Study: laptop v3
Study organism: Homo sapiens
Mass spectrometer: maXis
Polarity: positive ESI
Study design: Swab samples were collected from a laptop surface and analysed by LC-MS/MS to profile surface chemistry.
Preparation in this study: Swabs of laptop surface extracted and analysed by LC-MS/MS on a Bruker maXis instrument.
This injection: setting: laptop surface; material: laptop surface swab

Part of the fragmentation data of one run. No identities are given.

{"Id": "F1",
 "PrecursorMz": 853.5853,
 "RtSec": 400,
 "mzs": [105.0677, 137.0977, 261.1661, 415.2891, 481.3010, 491.3113, 667.4402, 850.5696, 851.5297, 853.5841],
 "intensities": [1, 2, 1, 2, 1, 2, 1, 3, 3, 100]}

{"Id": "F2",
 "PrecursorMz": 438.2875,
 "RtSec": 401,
 "mzs": [86.0207, 95.0864, 133.0866, 188.0952, 219.1078, 241.2033, 291.1431, 326.1403, 357.7699, 438.2875],
 "intensities": [3, 3, 3, 3, 3, 3, 2, 2, 3, 100]}

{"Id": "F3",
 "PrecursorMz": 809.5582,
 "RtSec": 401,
 "mzs": [125.0015, 163.1069, 184.0730, 237.1090, 309.1482, 569.3643, 645.4132, 806.5524, 807.4951, 809.5592],
 "intensities": [2, 2, 11, 2, 2, 2, 2, 2, 4, 100]}

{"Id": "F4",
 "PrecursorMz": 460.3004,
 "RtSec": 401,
 "mzs": [155.0865, 251.2298, 331.2632, 383.3282, 415.3587, 425.3431, 441.3180, 443.3624, 458.3518, 460.3002],
 "intensities": [11, 15, 12, 12, 28, 12, 15, 12, 19, 100]}

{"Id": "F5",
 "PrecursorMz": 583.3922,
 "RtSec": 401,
 "mzs": [207.1744, 244.1727, 299.2043, 317.1696, 483.3382, 580.4236, 581.3143, 581.3460, 581.3926, 583.3876],
 "intensities": [6, 7, 7, 10, 7, 9, 8, 12, 21, 100]}

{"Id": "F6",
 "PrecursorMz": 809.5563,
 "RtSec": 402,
 "mzs": [124.9971, 131.0832, 173.1315, 184.0710, 309.2208, 389.1908, 805.4913, 806.5324, 807.4916, 809.5560],
 "intensities": [2, 1, 1, 8, 1, 1, 1, 1, 2, 100]}

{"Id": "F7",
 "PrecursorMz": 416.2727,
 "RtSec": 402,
 "mzs": [119.0948, 121.0646, 136.0910, 136.1258, 155.0637, 241.1982, 321.6837, 413.2616, 413.3196, 416.2704],
 "intensities": [12, 12, 13, 14, 15, 14, 14, 15, 18, 100]}

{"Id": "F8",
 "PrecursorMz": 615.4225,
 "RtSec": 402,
 "mzs": [109.1002, 201.1702, 253.1522, 317.1732, 326.2076, 337.2389, 417.2880, 547.3620, 613.3951, 615.4170],
 "intensities": [19, 17, 14, 20, 16, 14, 14, 17, 19, 100]}

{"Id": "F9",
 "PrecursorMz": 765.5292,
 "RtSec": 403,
 "mzs": [235.0917, 325.1740, 435.2403, 491.2701, 495.2479, 761.4611, 762.4688, 762.5144, 763.4865, 765.5295],
 "intensities": [1, 1, 1, 1, 1, 1, 1, 1, 1, 100]}

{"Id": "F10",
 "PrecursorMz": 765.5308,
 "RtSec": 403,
 "mzs": [171.1055, 173.1311, 391.2070, 392.3458, 393.2074, 507.3490, 757.9923, 762.5175, 763.4916, 765.5303],
 "intensities": [1, 1, 1, 1, 1, 1, 1, 1, 1, 100]}

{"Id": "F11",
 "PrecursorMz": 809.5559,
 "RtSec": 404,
 "mzs": [109.0952, 160.9399, 184.0725, 198.1358, 331.1792, 465.3312, 485.2538, 806.5429, 807.5241, 809.5532],
 "intensities": [8, 8, 31, 6, 6, 7, 6, 7, 15, 100]}

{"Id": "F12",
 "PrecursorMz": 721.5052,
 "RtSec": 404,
 "mzs": [267.1175, 337.0982, 419.2370, 465.3313, 535.3539, 549.3643, 650.3770, 718.4774, 719.4561, 721.5034],
 "intensities": [1, 1, 1, 1, 1, 1, 1, 1, 5, 100]}

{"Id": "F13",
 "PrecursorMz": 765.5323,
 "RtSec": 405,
 "mzs": [157.0939, 184.0733, 293.2132, 631.4125, 761.4739, 762.4703, 762.5233, 763.4792, 763.5243, 765.5294],
 "intensities": [5, 5, 3, 3, 6, 4, 3, 6, 5, 100]}

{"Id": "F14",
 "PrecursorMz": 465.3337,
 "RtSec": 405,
 "mzs": [97.0619, 105.0707, 107.0572, 134.1153, 145.1030, 147.1259, 156.0891, 165.1322, 329.2216, 465.3282],
 "intensities": [14, 15, 13, 12, 13, 11, 11, 14, 12, 100]}

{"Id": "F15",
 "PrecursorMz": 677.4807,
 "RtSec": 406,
 "mzs": [209.0784, 335.1787, 335.2190, 347.2644, 349.2634, 377.2297, 565.0811, 674.4619, 675.4340, 677.4802],
 "intensities": [1, 1, 1, 1, 1, 1, 1, 1, 2, 100]}

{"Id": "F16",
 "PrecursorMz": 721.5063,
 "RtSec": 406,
 "mzs": [267.1518, 293.2009, 361.2313, 365.1383, 399.2900, 563.3539, 703.4614, 718.4781, 719.4655, 721.5042],
 "intensities": [3, 3, 2, 2, 2, 2, 3, 3, 9, 100]}

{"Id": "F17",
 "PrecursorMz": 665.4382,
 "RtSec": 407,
 "mzs": [175.1057, 184.0770, 199.1491, 241.1527, 439.2544, 477.3383, 647.4291, 662.4584, 663.4391, 665.4314],
 "intensities": [20, 21, 20, 19, 19, 27, 20, 35, 43, 100]}

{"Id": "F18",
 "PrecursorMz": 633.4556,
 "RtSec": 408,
 "mzs": [243.1263, 244.0521, 267.1618, 325.1649, 333.1627, 334.1699, 613.4042, 631.2820, 631.4178, 633.4551],
 "intensities": [1, 1, 1, 1, 1, 1, 1, 1, 4, 100]}

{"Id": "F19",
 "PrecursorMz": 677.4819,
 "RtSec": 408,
 "mzs": [146.1124, 179.1050, 221.1115, 349.2740, 353.2266, 403.2300, 491.3232, 674.4623, 675.4365, 677.4792],
 "intensities": [2, 2, 2, 8, 2, 2, 3, 4, 7, 100]}

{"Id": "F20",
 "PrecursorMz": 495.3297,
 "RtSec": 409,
 "mzs": [137.0979, 167.1006, 205.1208, 211.0939, 249.0600, 285.2393, 413.3219, 414.3244, 492.8277, 495.3349],
 "intensities": [14, 13, 22, 31, 15, 21, 44, 25, 14, 100]}

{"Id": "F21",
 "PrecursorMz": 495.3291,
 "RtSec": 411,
 "mzs": [110.0676, 123.0819, 163.0435, 207.0915, 301.0487, 351.1884, 413.3194, 481.3731, 493.3439, 495.3290],
 "intensities": [14, 17, 12, 14, 13, 13, 31, 15, 28, 100]}

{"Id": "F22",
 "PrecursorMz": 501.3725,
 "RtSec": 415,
 "mzs": [160.1195, 169.0422, 171.0986, 186.1346, 236.1279, 245.1327, 311.2563, 499.3444, 499.3599, 501.3745],
 "intensities": [10, 8, 13, 8, 8, 8, 11, 8, 11, 100]}

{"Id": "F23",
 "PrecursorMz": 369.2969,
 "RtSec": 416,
 "mzs": [99.9890, 105.0686, 131.0813, 162.0446, 195.1165, 201.9386, 293.9831, 296.9020, 316.0071, 369.2964],
 "intensities": [4, 4, 7, 4, 4, 4, 4, 4, 4, 100]}

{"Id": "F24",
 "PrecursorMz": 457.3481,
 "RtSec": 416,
 "mzs": [97.0638, 105.0707, 109.0975, 119.0827, 131.0927, 133.1039, 199.0200, 279.2060, 287.2037, 457.3495],
 "intensities": [5, 10, 7, 11, 7, 6, 10, 6, 6, 100]}

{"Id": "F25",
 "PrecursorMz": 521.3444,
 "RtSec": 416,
 "mzs": [98.0026, 193.1328, 205.1899, 211.0943, 231.1424, 239.1803, 255.1214, 267.1092, 519.3591, 521.3426],
 "intensities": [12, 14, 12, 17, 13, 12, 13, 15, 33, 100]}

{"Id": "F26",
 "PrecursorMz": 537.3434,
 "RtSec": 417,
 "mzs": [148.0486, 164.1574, 166.8127, 225.0700, 351.1137, 355.3142, 457.3616, 535.3205, 535.3661, 537.3397],
 "intensities": [17, 18, 16, 24, 17, 17, 17, 21, 18, 100]}

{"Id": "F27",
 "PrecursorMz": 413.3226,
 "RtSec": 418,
 "mzs": [107.8696, 109.1019, 111.0430, 157.0667, 179.0039, 217.1348, 311.2608, 329.2331, 410.2682, 413.3232],
 "intensities": [8, 13, 8, 8, 8, 8, 8, 8, 9, 100]}

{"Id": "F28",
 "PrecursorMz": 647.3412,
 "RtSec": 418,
 "mzs": [159.1194, 161.0946, 191.1020, 195.0628, 527.3976, 529.3531, 534.3376, 644.4629, 645.4389, 647.3417],
 "intensities": [23, 18, 22, 19, 24, 17, 17, 17, 45, 100]}

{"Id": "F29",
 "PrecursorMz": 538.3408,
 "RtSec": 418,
 "mzs": [197.0817, 201.1459, 227.1277, 325.2690, 535.3709, 535.3901, 535.4409, 536.3746, 536.3928, 538.3420],
 "intensities": [12, 13, 13, 16, 24, 17, 17, 15, 20, 100]}

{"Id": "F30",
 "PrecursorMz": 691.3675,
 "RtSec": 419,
 "mzs": [161.0925, 317.1742, 333.2401, 391.2458, 418.2341, 571.4153, 572.4224, 688.4511, 689.4645, 691.3693],
 "intensities": [12, 11, 11, 12, 12, 22, 13, 10, 22, 100]}

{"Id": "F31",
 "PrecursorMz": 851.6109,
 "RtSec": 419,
 "mzs": [139.0729, 191.1107, 259.2076, 325.2805, 605.3945, 847.5424, 848.5256, 849.5101, 849.5685, 851.6077],
 "intensities": [6, 7, 7, 6, 6, 9, 9, 7, 7, 100]}

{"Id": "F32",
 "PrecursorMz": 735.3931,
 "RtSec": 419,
 "mzs": [287.1504, 381.1881, 535.3552, 615.4425, 616.4557, 617.4428, 731.4752, 732.4627, 733.4766, 735.3936],
 "intensities": [9, 10, 15, 20, 13, 11, 10, 9, 16, 100]}

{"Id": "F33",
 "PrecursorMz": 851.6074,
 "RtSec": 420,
 "mzs": [109.0998, 169.1041, 505.3343, 663.4065, 728.4492, 808.5721, 848.5347, 848.5966, 849.5658, 851.6052],
 "intensities": [4, 4, 4, 4, 4, 4, 4, 4, 6, 100]}

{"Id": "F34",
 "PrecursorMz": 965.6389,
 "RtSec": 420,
 "mzs": [119.0860, 351.2151, 649.4167, 677.4885, 896.6306, 961.6725, 962.5983, 963.5312, 963.6013, 965.6364],
 "intensities": [13, 11, 9, 11, 9, 12, 18, 11, 12, 100]}

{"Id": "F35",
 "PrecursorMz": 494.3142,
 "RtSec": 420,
 "mzs": [137.0654, 193.0531, 203.1768, 205.1221, 250.2574, 423.3073, 479.3779, 491.3351, 492.3315, 494.3177],
 "intensities": [8, 7, 8, 8, 7, 8, 7, 23, 14, 100]}

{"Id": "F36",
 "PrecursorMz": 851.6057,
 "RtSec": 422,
 "mzs": [127.0827, 171.1191, 321.1645, 407.3047, 495.4490, 529.3567, 779.5633, 848.5416, 848.5514, 851.6069],
 "intensities": [9, 15, 12, 13, 9, 9, 11, 9, 13, 100]}

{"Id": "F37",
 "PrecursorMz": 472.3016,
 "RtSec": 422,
 "mzs": [136.1194, 142.9947, 199.0967, 201.1465, 239.8669, 259.1682, 313.2709, 457.0986, 469.3816, 472.3052],
 "intensities": [28, 28, 42, 52, 27, 38, 73, 27, 27, 100]}

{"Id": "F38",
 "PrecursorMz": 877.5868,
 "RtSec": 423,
 "mzs": [184.0809, 267.1161, 310.2894, 481.3359, 517.3047, 607.3216, 678.3885, 874.5560, 875.5982, 877.5840],
 "intensities": [6, 5, 4, 4, 5, 5, 4, 4, 11, 100]}

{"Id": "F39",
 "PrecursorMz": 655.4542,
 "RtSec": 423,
 "mzs": [147.1152, 303.1884, 317.1733, 333.1667, 415.2814, 517.3047, 637.4065, 652.4656, 653.4392, 655.4529],
 "intensities": [11, 7, 10, 7, 8, 8, 9, 12, 19, 100]}

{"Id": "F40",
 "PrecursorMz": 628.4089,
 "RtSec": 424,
 "mzs": [159.1092, 333.1661, 335.2184, 387.2082, 439.3529, 561.3693, 609.4165, 625.4529, 626.4423, 628.4088],
 "intensities": [9, 12, 10, 11, 9, 9, 15, 11, 10, 100]}

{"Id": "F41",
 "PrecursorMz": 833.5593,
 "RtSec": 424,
 "mzs": [184.0739, 261.1505, 275.2039, 349.1933, 551.3055, 552.3192, 829.5408, 830.5377, 831.5378, 833.5573],
 "intensities": [10, 5, 4, 5, 5, 6, 5, 8, 7, 100]}

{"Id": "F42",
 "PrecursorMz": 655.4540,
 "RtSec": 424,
 "mzs": [161.0945, 173.1201, 255.1759, 330.1283, 499.3741, 511.3250, 638.2757, 652.4297, 653.4340, 655.4523],
 "intensities": [12, 13, 14, 10, 12, 13, 11, 11, 14, 100]}

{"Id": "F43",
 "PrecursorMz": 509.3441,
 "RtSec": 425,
 "mzs": [105.0688, 107.0923, 109.0977, 163.1529, 165.1275, 197.0766, 325.2437, 507.3240, 507.3604, 509.3478],
 "intensities": [10, 11, 15, 11, 10, 10, 10, 27, 17, 100]}

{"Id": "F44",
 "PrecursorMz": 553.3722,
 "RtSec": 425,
 "mzs": [211.0934, 261.1429, 313.2664, 442.7919, 491.3734, 507.3598, 508.3666, 551.3583, 551.3844, 553.3687],
 "intensities": [31, 17, 28, 17, 19, 30, 25, 17, 20, 100]}

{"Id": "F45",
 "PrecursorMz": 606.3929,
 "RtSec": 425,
 "mzs": [293.2010, 403.2458, 431.3225, 507.3384, 563.3451, 587.4076, 603.3941, 603.4325, 604.4100, 606.3962],
 "intensities": [9, 7, 7, 6, 6, 7, 15, 19, 14, 100]}

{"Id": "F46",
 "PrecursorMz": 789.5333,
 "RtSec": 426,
 "mzs": [184.0677, 419.2458, 549.3849, 785.5281, 786.0455, 786.3585, 786.5580, 787.4943, 787.5372, 789.5303],
 "intensities": [11, 5, 5, 10, 10, 7, 8, 6, 11, 100]}

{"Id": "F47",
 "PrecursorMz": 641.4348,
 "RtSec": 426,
 "mzs": [165.0966, 239.1765, 261.1471, 331.2368, 345.1992, 455.3435, 493.3842, 638.4389, 639.4515, 641.4351],
 "intensities": [5, 6, 5, 6, 5, 9, 7, 15, 19, 100]}

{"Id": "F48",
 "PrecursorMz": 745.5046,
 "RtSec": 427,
 "mzs": [223.0254, 345.1925, 427.2435, 445.2510, 463.2559, 587.3074, 741.4756, 742.4907, 743.4783, 745.5087],
 "intensities": [5, 5, 6, 6, 8, 5, 5, 5, 6, 100]}

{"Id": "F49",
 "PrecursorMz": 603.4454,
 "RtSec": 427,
 "mzs": [73.0790, 307.1859, 427.3612, 467.3245, 507.3417, 535.3381, 542.3347, 589.4025, 601.4088, 603.4424],
 "intensities": [8, 9, 12, 11, 11, 12, 13, 9, 10, 100]}

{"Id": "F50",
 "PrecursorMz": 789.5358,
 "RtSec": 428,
 "mzs": [184.0760, 249.1510, 509.3548, 785.5403, 785.5895, 786.0532, 786.5530, 787.0712, 787.4965, 789.5348],
 "intensities": [44, 25, 23, 35, 28, 56, 32, 29, 27, 100]}

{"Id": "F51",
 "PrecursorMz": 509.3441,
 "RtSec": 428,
 "mzs": [96.0888, 105.0715, 147.1152, 161.1308, 173.1357, 185.1372, 197.0795, 253.1077, 313.2836, 509.3442],
 "intensities": [6, 9, 9, 6, 6, 8, 21, 15, 9, 100]}

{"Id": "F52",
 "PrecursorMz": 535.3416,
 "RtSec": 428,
 "mzs": [176.1182, 205.0848, 223.0967, 326.2771, 454.7167, 475.3238, 519.3666, 532.3659, 533.3469, 535.3473],
 "intensities": [14, 14, 14, 15, 13, 35, 19, 18, 47, 100]}

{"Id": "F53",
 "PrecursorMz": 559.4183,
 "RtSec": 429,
 "mzs": [93.0708, 261.1429, 301.2139, 302.2461, 319.2253, 347.2621, 349.2717, 557.3669, 557.4222, 559.4174],
 "intensities": [5, 11, 18, 5, 5, 6, 6, 8, 5, 100]}

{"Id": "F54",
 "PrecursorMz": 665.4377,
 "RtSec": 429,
 "mzs": [107.0915, 163.1192, 211.0883, 305.1803, 410.2685, 437.3499, 477.3498, 662.4498, 663.4569, 665.4435],
 "intensities": [23, 28, 20, 18, 17, 20, 23, 48, 46, 100]}

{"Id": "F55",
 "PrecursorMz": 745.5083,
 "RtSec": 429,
 "mzs": [207.1377, 249.1008, 261.1536, 265.1405, 293.2169, 359.2227, 475.2930, 742.4621, 743.4963, 745.5042],
 "intensities": [19, 16, 17, 17, 16, 16, 16, 17, 31, 100]}

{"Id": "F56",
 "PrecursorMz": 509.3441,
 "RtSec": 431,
 "mzs": [149.0936, 165.1351, 290.1437, 319.2177, 320.2319, 423.2581, 506.3481, 507.3330, 507.3644, 509.3423],
 "intensities": [19, 15, 15, 16, 16, 15, 23, 59, 41, 100]}

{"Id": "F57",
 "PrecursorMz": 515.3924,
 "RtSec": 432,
 "mzs": [97.1052, 159.1194, 172.0973, 228.1310, 231.1259, 245.1365, 251.2335, 513.3572, 513.3638, 515.3889],
 "intensities": [13, 7, 7, 8, 10, 8, 7, 7, 8, 100]}

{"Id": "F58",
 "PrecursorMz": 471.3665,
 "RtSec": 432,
 "mzs": [91.0554, 93.0702, 111.0400, 120.0456, 127.1232, 148.1239, 195.0808, 213.1099, 223.1682, 471.3639],
 "intensities": [5, 7, 5, 6, 7, 5, 5, 6, 6, 100]}

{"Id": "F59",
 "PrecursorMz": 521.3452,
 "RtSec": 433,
 "mzs": [155.0620, 209.0780, 210.0789, 211.0937, 267.1163, 313.2728, 314.2718, 476.3393, 519.3641, 521.3448],
 "intensities": [13, 92, 16, 50, 27, 49, 15, 16, 24, 100]}

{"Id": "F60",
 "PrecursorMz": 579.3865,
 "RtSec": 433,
 "mzs": [121.1024, 149.0952, 233.1565, 265.1237, 267.1215, 306.1737, 323.1444, 576.3847, 577.3991, 579.3890],
 "intensities": [13, 16, 11, 12, 52, 12, 11, 21, 48, 100]}

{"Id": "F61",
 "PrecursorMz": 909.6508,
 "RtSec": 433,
 "mzs": [225.1063, 507.3671, 509.3481, 521.3486, 523.3499, 524.3638, 553.3589, 905.5801, 907.5953, 909.6492],
 "intensities": [10, 15, 15, 9, 15, 12, 10, 10, 18, 100]}

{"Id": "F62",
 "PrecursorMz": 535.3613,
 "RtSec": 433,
 "mzs": [137.0631, 164.0686, 202.2472, 208.1204, 221.7417, 394.2562, 493.3324, 532.3586, 533.3684, 535.3542],
 "intensities": [13, 12, 13, 14, 15, 13, 18, 18, 20, 100]}

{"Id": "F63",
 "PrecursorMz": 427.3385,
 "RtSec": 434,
 "mzs": [105.0669, 131.0953, 149.1398, 165.1019, 171.1453, 183.1218, 213.1564, 412.3291, 425.2932, 427.3385],
 "intensities": [8, 9, 7, 8, 8, 7, 7, 10, 7, 100]}

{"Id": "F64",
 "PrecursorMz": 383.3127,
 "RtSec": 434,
 "mzs": [106.1274, 125.0610, 165.0329, 184.1539, 185.1266, 187.0526, 209.0912, 233.0182, 338.6591, 383.3120],
 "intensities": [13, 14, 12, 20, 13, 12, 14, 12, 12, 100]}

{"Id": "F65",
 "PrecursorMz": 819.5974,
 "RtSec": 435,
 "mzs": [291.1549, 349.1962, 421.2915, 422.2965, 423.3055, 424.3014, 425.3121, 544.3448, 815.5505, 817.5510],
 "intensities": [6, 6, 100, 29, 20, 6, 8, 6, 8, 16]}

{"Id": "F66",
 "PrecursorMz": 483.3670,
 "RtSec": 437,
 "mzs": [97.0986, 107.0843, 109.0997, 153.0970, 171.0993, 227.1229, 228.1270, 239.2321, 481.3522, 483.3665],
 "intensities": [18, 28, 18, 19, 74, 17, 31, 24, 25, 100]}

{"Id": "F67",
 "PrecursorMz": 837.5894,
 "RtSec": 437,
 "mzs": [118.9715, 335.1982, 337.2255, 489.2869, 495.3602, 523.3622, 567.3522, 835.5280, 835.5652, 837.5879],
 "intensities": [4, 6, 6, 5, 5, 9, 4, 10, 11, 100]}

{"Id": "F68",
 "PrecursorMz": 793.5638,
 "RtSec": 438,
 "mzs": [125.0976, 184.0713, 366.1382, 371.2661, 523.3545, 545.3391, 790.5293, 791.5081, 791.5322, 793.5614],
 "intensities": [3, 3, 3, 2, 2, 2, 5, 3, 4, 100]}

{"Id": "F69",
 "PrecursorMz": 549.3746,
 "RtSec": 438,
 "mzs": [211.0902, 212.0940, 233.0823, 267.1264, 339.2856, 487.3086, 546.3456, 547.3496, 547.3951, 549.3783],
 "intensities": [19, 9, 10, 11, 23, 14, 9, 29, 27, 100]}

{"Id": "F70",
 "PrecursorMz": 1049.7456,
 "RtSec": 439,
 "mzs": [211.0962, 233.0749, 523.3602, 524.3653, 545.3410, 546.3489, 549.3766, 550.3775, 551.3917, 609.4100],
 "intensities": [12, 16, 59, 20, 37, 17, 100, 32, 24, 13]}

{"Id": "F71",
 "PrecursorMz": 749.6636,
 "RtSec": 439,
 "mzs": [185.1316, 197.1159, 289.1554, 295.8945, 362.2645, 419.3078, 745.6445, 747.6067, 747.6232, 749.6641],
 "intensities": [2, 2, 2, 2, 2, 2, 2, 6, 5, 100]}

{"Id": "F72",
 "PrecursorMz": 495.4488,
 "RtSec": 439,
 "mzs": [104.9214, 119.1067, 123.0983, 217.1802, 239.1634, 261.1494, 291.2197, 313.3194, 493.4327, 495.4468],
 "intensities": [7, 6, 6, 10, 8, 6, 7, 9, 12, 100]}

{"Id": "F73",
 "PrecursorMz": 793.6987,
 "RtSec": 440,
 "mzs": [184.1010, 203.2184, 233.1768, 367.2666, 449.3957, 450.3820, 790.6596, 791.6494, 791.6750, 793.6939],
 "intensities": [14, 8, 8, 8, 22, 10, 14, 23, 18, 100]}

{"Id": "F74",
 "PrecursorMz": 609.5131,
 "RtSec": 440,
 "mzs": [105.0947, 191.1420, 205.2305, 249.1899, 313.2387, 315.2140, 565.4509, 606.4984, 607.5159, 609.5151],
 "intensities": [29, 21, 19, 19, 19, 26, 24, 20, 52, 100]}

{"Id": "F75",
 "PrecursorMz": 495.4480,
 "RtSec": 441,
 "mzs": [120.1115, 146.1273, 151.1727, 239.1664, 283.2388, 314.3307, 351.2403, 381.3515, 492.9107, 495.4492],
 "intensities": [6, 6, 6, 10, 7, 9, 6, 14, 8, 100]}

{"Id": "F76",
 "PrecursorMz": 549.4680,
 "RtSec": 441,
 "mzs": [189.1622, 211.1268, 267.1668, 339.3445, 417.6688, 491.4151, 546.4434, 546.4936, 547.4571, 549.4695],
 "intensities": [4, 6, 4, 5, 4, 4, 4, 4, 13, 100]}

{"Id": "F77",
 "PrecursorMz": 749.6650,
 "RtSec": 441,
 "mzs": [184.1091, 203.1390, 449.3174, 491.4130, 745.6373, 746.6053, 747.5972, 747.6206, 747.6725, 749.6646],
 "intensities": [7, 7, 7, 6, 5, 6, 10, 9, 12, 100]}

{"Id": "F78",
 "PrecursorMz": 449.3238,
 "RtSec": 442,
 "mzs": [111.1006, 165.0735, 170.1242, 181.0821, 193.0805, 343.3808, 349.2721, 399.1907, 447.3020, 449.3228],
 "intensities": [4, 4, 5, 4, 4, 4, 4, 5, 8, 100]}

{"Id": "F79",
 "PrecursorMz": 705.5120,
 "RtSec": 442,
 "mzs": [335.1765, 404.2428, 409.2050, 481.3368, 509.3412, 515.3073, 702.4681, 703.4384, 703.4988, 705.5112],
 "intensities": [3, 2, 2, 2, 2, 2, 3, 5, 5, 100]}

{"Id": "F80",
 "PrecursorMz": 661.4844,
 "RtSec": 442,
 "mzs": [209.0862, 333.1566, 348.2582, 350.6819, 357.1950, 368.2952, 389.2315, 643.5408, 659.4312, 661.4863],
 "intensities": [2, 1, 1, 1, 2, 1, 1, 1, 5, 100]}

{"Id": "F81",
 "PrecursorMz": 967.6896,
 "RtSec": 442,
 "mzs": [187.1474, 191.1800, 395.3279, 449.3240, 450.3309, 455.3578, 537.3657, 963.6608, 964.5897, 967.6917],
 "intensities": [4, 4, 4, 8, 8, 6, 4, 3, 4, 100]}

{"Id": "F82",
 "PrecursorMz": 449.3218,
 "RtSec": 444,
 "mzs": [79.9123, 107.0469, 131.0859, 193.0969, 201.1934, 222.2419, 381.2054, 439.8670, 446.2836, 449.3247],
 "intensities": [8, 7, 8, 7, 7, 7, 6, 7, 6, 100]}

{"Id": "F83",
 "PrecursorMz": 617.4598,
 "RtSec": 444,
 "mzs": [107.0854, 203.0181, 203.1414, 317.1723, 318.1763, 319.1808, 363.2191, 427.3635, 615.4139, 617.4585],
 "intensities": [1, 1, 1, 3, 2, 1, 2, 1, 3, 100]}

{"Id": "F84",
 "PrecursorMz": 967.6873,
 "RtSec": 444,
 "mzs": [449.3175, 450.3284, 467.3026, 521.3933, 963.5768, 963.6357, 964.6398, 965.6091, 965.6476, 967.6890],
 "intensities": [9, 6, 6, 8, 7, 6, 7, 12, 7, 100]}

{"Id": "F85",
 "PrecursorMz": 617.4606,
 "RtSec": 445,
 "mzs": [107.0858, 185.1264, 274.9005, 317.1753, 318.1775, 319.1894, 363.2192, 598.0419, 615.4197, 617.4598],
 "intensities": [1, 1, 1, 3, 1, 2, 2, 1, 2, 100]}

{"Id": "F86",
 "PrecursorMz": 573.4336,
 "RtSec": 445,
 "mzs": [175.0722, 191.0578, 205.1561, 275.1625, 277.1404, 307.1172, 373.2616, 571.3923, 571.9232, 573.4337],
 "intensities": [2, 2, 2, 2, 2, 2, 2, 3, 2, 100]}

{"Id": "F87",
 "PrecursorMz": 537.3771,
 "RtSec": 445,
 "mzs": [95.0935, 105.0688, 149.0935, 165.0967, 264.0571, 313.2666, 314.7046, 519.3713, 535.3680, 537.3763],
 "intensities": [8, 8, 8, 11, 8, 11, 8, 11, 23, 100]}

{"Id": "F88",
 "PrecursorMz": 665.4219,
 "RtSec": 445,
 "mzs": [265.1428, 333.1920, 409.1774, 477.3128, 553.3587, 662.4830, 663.3951, 663.4469, 663.4802, 665.4279],
 "intensities": [16, 15, 32, 16, 15, 41, 22, 30, 53, 100]}

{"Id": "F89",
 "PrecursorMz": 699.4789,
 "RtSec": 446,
 "mzs": [171.0983, 361.1761, 401.2297, 402.2323, 445.2439, 483.3625, 696.4604, 696.9418, 697.4740, 699.4760],
 "intensities": [6, 6, 16, 10, 5, 5, 11, 6, 24, 100]}

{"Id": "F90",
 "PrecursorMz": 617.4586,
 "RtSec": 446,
 "mzs": [317.1702, 319.1937, 320.1891, 347.2192, 365.1883, 407.3332, 419.7798, 614.4387, 615.4154, 617.4593],
 "intensities": [9, 4, 3, 3, 5, 4, 3, 3, 7, 100]}

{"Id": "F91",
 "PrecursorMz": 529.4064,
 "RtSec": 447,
 "mzs": [142.9366, 147.1165, 187.1389, 277.1437, 470.3777, 477.0558, 485.3655, 494.2021, 495.3344, 529.4074],
 "intensities": [2, 3, 3, 2, 2, 2, 3, 2, 2, 100]}

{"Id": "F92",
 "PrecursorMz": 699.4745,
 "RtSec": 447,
 "mzs": [226.9549, 227.1269, 371.2361, 401.2285, 402.2287, 427.2281, 631.4070, 679.4832, 697.4721, 699.4727],
 "intensities": [7, 9, 6, 21, 12, 6, 6, 10, 28, 100]}

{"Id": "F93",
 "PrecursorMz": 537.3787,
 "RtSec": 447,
 "mzs": [129.9866, 162.8179, 162.9854, 202.8698, 211.0856, 267.1084, 327.2953, 534.3834, 535.3873, 537.3780],
 "intensities": [14, 13, 13, 13, 13, 13, 13, 19, 46, 100]}

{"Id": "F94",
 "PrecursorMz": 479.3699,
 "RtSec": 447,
 "mzs": [96.0480, 105.0678, 118.0776, 146.0403, 223.1300, 224.1312, 274.1593, 327.2947, 476.3391, 477.2729],
 "intensities": [9, 9, 9, 12, 100, 40, 9, 11, 20, 9]}

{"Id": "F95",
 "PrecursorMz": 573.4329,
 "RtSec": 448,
 "mzs": [142.9333, 275.1611, 284.1657, 318.1780, 377.3177, 405.3020, 453.3678, 479.0055, 571.3916, 573.4325],
 "intensities": [2, 3, 2, 2, 2, 3, 3, 2, 3, 100]}

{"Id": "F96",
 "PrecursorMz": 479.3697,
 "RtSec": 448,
 "mzs": [97.0658, 123.0423, 123.1220, 141.9859, 165.1328, 201.1682, 223.1290, 224.1351, 225.1090, 449.3153],
 "intensities": [11, 12, 12, 11, 12, 11, 100, 15, 11, 13]}

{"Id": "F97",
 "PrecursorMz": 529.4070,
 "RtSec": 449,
 "mzs": [154.0955, 174.0819, 179.0732, 191.1076, 193.1279, 201.1573, 253.1450, 321.1188, 481.2479, 529.4070],
 "intensities": [3, 3, 2, 2, 2, 3, 2, 2, 2, 100]}

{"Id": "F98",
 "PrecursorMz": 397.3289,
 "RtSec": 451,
 "mzs": [117.0687, 169.0061, 178.1644, 193.1225, 199.1628, 201.0019, 223.9803, 330.2482, 395.3632, 397.3298],
 "intensities": [4, 4, 4, 4, 4, 4, 5, 5, 5, 100]}

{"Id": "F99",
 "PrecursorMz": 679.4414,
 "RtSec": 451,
 "mzs": [197.0804, 211.0928, 423.2044, 491.3365, 505.3506, 506.3564, 676.4678, 677.4628, 677.4916, 679.4401],
 "intensities": [7, 8, 12, 17, 17, 6, 7, 17, 15, 100]}

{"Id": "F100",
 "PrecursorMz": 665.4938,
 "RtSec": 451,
 "mzs": [211.0881, 353.2298, 409.2552, 410.2624, 542.4234, 662.3527, 662.4508, 663.3623, 663.4536, 665.4931],
 "intensities": [13, 15, 14, 13, 13, 24, 21, 19, 52, 100]}

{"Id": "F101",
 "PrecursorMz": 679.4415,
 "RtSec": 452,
 "mzs": [197.0780, 423.1961, 505.3508, 506.3628, 508.3655, 604.4377, 676.4713, 677.4587, 677.4743, 679.4448],
 "intensities": [19, 29, 9, 13, 9, 10, 12, 24, 26, 100]}

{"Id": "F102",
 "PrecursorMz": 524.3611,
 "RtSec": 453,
 "mzs": [171.1090, 209.1127, 459.3250, 478.9560, 483.3413, 484.3555, 485.3570, 521.3769, 522.3857, 524.3616],
 "intensities": [2, 2, 2, 2, 3, 5, 3, 3, 4, 100]}

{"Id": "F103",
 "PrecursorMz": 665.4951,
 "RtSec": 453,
 "mzs": [265.1442, 267.1548, 313.2750, 353.2255, 409.2579, 662.3571, 662.4594, 663.3556, 663.4694, 665.4965],
 "intensities": [10, 6, 6, 13, 18, 21, 7, 13, 23, 100]}

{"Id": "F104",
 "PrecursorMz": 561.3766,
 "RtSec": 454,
 "mzs": [249.1088, 250.1172, 263.1609, 305.1359, 306.1392, 313.2735, 524.3583, 524.8562, 559.3947, 561.3769],
 "intensities": [23, 4, 4, 4, 4, 6, 5, 5, 14, 100]}

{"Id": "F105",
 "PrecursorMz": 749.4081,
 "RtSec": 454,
 "mzs": [267.1173, 453.2430, 493.2344, 505.3505, 506.3576, 629.4585, 630.4716, 745.5386, 747.5189, 749.4116],
 "intensities": [8, 5, 5, 7, 7, 21, 11, 8, 35, 100]}

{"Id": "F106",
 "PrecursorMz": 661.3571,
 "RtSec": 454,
 "mzs": [142.9357, 307.1455, 333.1677, 361.2306, 409.2585, 541.4049, 581.3944, 658.4503, 659.4492, 661.3572],
 "intensities": [9, 9, 9, 14, 11, 12, 11, 10, 21, 100]}

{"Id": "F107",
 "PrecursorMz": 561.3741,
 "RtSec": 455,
 "mzs": [106.0595, 181.0900, 249.1086, 250.1197, 263.1621, 445.2998, 524.8668, 525.3754, 559.3975, 561.3776],
 "intensities": [6, 5, 7, 6, 8, 8, 9, 7, 9, 100]}

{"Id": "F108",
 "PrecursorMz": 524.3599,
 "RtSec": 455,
 "mzs": [163.1450, 195.1042, 342.1103, 485.3574, 486.3645, 521.3779, 521.8465, 522.3727, 522.4058, 524.3589],
 "intensities": [2, 2, 2, 4, 2, 5, 2, 3, 2, 100]}

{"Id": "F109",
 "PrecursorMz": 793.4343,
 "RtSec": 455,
 "mzs": [226.9473, 365.1320, 535.3193, 673.4797, 674.4860, 790.4891, 790.5385, 791.5217, 791.5293, 793.4329],
 "intensities": [7, 6, 6, 12, 11, 6, 10, 10, 13, 100]}

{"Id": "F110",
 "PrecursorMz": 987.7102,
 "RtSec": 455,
 "mzs": [350.2125, 489.3755, 505.3481, 506.3508, 507.3621, 508.3734, 531.3664, 589.4060, 984.6212, 985.6624],
 "intensities": [10, 13, 100, 27, 13, 10, 13, 9, 9, 14]}

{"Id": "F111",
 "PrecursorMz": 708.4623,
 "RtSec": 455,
 "mzs": [158.9648, 307.1438, 365.1304, 617.4280, 704.5051, 705.3796, 705.4631, 706.3886, 706.4575, 708.4642],
 "intensities": [10, 12, 15, 12, 14, 93, 51, 44, 60, 100]}

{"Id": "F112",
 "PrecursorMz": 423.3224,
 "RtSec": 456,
 "mzs": [61.9969, 147.1113, 149.0592, 153.0477, 217.0727, 291.7168, 321.1463, 323.2629, 408.3563, 423.3268],
 "intensities": [13, 11, 10, 11, 11, 10, 12, 11, 11, 100]}

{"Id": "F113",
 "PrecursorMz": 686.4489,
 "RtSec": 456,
 "mzs": [167.1004, 227.1250, 332.1866, 385.2320, 433.2335, 666.4866, 683.4761, 684.4982, 684.9391, 686.4474],
 "intensities": [4, 5, 4, 8, 5, 4, 11, 7, 5, 100]}

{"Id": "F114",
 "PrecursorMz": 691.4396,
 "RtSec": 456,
 "mzs": [209.0778, 249.1088, 435.1946, 449.3223, 503.3398, 505.3475, 688.4755, 689.4561, 689.5847, 691.4457],
 "intensities": [30, 15, 15, 15, 23, 27, 15, 60, 15, 100]}

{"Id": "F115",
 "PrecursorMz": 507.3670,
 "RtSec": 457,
 "mzs": [100.9557, 121.0606, 249.1099, 373.1649, 463.3300, 491.4243, 504.3907, 505.3448, 505.4167, 507.3659],
 "intensities": [10, 9, 11, 12, 9, 9, 9, 100, 14, 58]}

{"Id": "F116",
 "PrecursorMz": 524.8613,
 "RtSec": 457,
 "mzs": [193.1245, 387.2465, 388.2563, 389.2664, 485.3588, 486.3598, 487.3659, 521.3859, 522.3803, 524.8592],
 "intensities": [8, 14, 8, 6, 6, 7, 7, 12, 10, 100]}

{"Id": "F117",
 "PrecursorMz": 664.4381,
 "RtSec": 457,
 "mzs": [157.1014, 209.1087, 244.1512, 351.2145, 375.2579, 661.2426, 661.4648, 662.4603, 662.8030, 664.4395],
 "intensities": [4, 5, 4, 4, 4, 4, 17, 8, 4, 100]}

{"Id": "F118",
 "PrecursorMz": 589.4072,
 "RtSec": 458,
 "mzs": [233.1159, 249.1096, 317.1769, 333.1685, 334.1700, 335.1764, 449.3242, 587.3911, 587.5483, 589.4088],
 "intensities": [15, 8, 8, 28, 8, 12, 13, 49, 11, 100]}
